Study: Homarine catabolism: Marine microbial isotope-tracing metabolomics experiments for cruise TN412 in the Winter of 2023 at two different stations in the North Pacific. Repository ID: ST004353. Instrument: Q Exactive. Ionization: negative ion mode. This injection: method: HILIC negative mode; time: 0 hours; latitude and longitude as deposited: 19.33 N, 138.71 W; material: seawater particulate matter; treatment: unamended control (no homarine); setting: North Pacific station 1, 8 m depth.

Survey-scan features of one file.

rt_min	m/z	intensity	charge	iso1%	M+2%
11.29	383.485	3.3e4	-	-	-
11.29	252.974	3.2e4	-	-	-
11.29	697.332	2.9e4	-	-	-
11.29	196.801	2.7e4	-	-	-
11.29	623.996	2.7e4	-	-	-
11.29	693.337	2.7e4	-	-	-
11.29	836.675	2.6e4	3	102	-
11.29	352.989	1.9e4	-	-	-
11.29	434.490	1.4e4	-	-	-
11.29	180.059	1.2e4	-	-	-
11.31	180.989	4.3e4	-	-	-
11.31	230.986	3.3e4	-	-	-
11.31	517.990	2.8e4	-	-	-
11.31	490.490	2.7e4	-	-	-
11.31	382.486	2.6e4	-	-	-
11.32	194.804	3.9e4	-	-	-
11.32	319.241	3.4e4	-	-	-
11.32	61.978	2.3e4	-	-	-
11.32	410.985	2.2e4	-	-	-
11.32	105.018	1.8e4	-	-	-
11.34	103.003	3.9e4	-	-	-
11.37	344.979	4.4e4	-	-	-
11.37	108.901	4.4e4	-	-	-
11.37	100.970	3.2e4	-	-	-
11.39	148.863	1.8e5	-	-	-
11.39	128.998	1.3e5	-	-	-
11.39	174.077	8.2e4	-	-	-
11.39	163.043	4.4e4	-	-	-
11.39	134.883	4.3e4	-	-	-
11.39	110.898	2.9e4	-	-	-
11.40	406.903	2.2e5	-	-	-
11.40	152.883	1.7e5	-	-	-
11.40	164.839	1.5e5	-	-	-
11.40	217.030	1.5e5	-	-	-
11.40	162.842	1.4e5	-	-	-
11.40	150.886	1.4e5	-	-	-
11.40	119.946	1.2e5	-	-	-
11.40	126.903	1.1e5	-	-	-
11.40	134.894	7.5e4	-	-	-
11.40	166.835	7.4e4	-	-	-
11.40	209.934	6.1e4	-	-	-
11.40	135.029	5.9e4	-	-	-
11.40	110.925	5.6e4	-	-	-
11.40	112.922	5.1e4	-	-	-
11.40	377.086	4.4e4	-	-	-
11.40	195.810	4.3e4	-	-	-
11.40	201.076	3.9e4	-	-	-
11.40	136.877	3.6e4	-	-	-
11.42	92.049	7.2e4	-	-	-
11.42	128.900	6.1e4	-	-	-
11.42	134.864	5.8e4	-	-	-
11.42	162.838	5.5e4	-	-	-
11.42	203.092	3.3e4	-	-	-
11.43	115.039	1.4e5	-	-	-
11.43	74.961	1.1e5	-	-	-
11.43	197.808	5.9e4	-	-	-
11.43	108.936	5.5e4	-	-	-
11.43	174.909	5.0e4	-	-	-
11.43	170.833	4.5e4	-	-	-
11.43	76.958	4.3e4	-	-	-
11.43	200.889	4.2e4	-	-	-
11.43	198.892	4.1e4	-	-	-
11.43	86.024	4.0e4	-	-	-
11.45	109.040	1.5e5	-	-	-
11.45	103.039	4.3e4	-	-	-
11.45	240.881	4.3e4	-	-	-
11.45	99.008	3.6e4	-	-	-
11.45	137.035	2.9e4	-	-	-
11.47	224.013	7.3e4	-	-	-
11.47	74.024	5.6e4	-	-	-
11.47	61.004	5.5e4	-	-	-
11.47	140.933	3.7e4	-	-	-
11.47	93.008	3.4e4	-	-	-
11.47	286.891	3.0e4	-	-	-
11.47	215.056	2.4e4	-	-	-
11.48	61.998	1.0e5	-	-	-
11.48	141.000	9.8e4	-	-	-
11.48	129.055	8.1e4	-	-	-
11.48	246.898	6.4e4	-	-	-
11.48	151.039	5.6e4	-	-	-
11.48	348.870	4.1e4	-	-	-
11.48	280.874	3.8e4	-	-	-
11.50	243.099	1.1e5	-	-	-
11.50	211.278	4.5e4	-	-	-
11.50	212.877	3.8e4	-	-	-
11.50	244.906	3.2e4	-	-	-
11.51	65.013	7.9e4	-	-	-
11.51	122.035	4.3e4	-	-	-
11.51	95.024	4.3e4	-	-	-
11.51	167.057	3.9e4	-	-	-
11.51	121.051	3.1e4	-	-	-
11.53	61.027	7.8e4	-	-	-
11.53	206.046	5.7e4	-	-	-
11.53	294.904	5.2e4	-	-	-
11.53	163.062	4.7e4	-	-	-
11.54	74.993	8.9e4	-	-	-
11.54	328.879	5.3e4	-	-	-
11.54	113.023	4.8e4	-	-	-
11.54	146.965	4.8e4	-	-	-
11.54	97.972	3.0e4	-	-	-
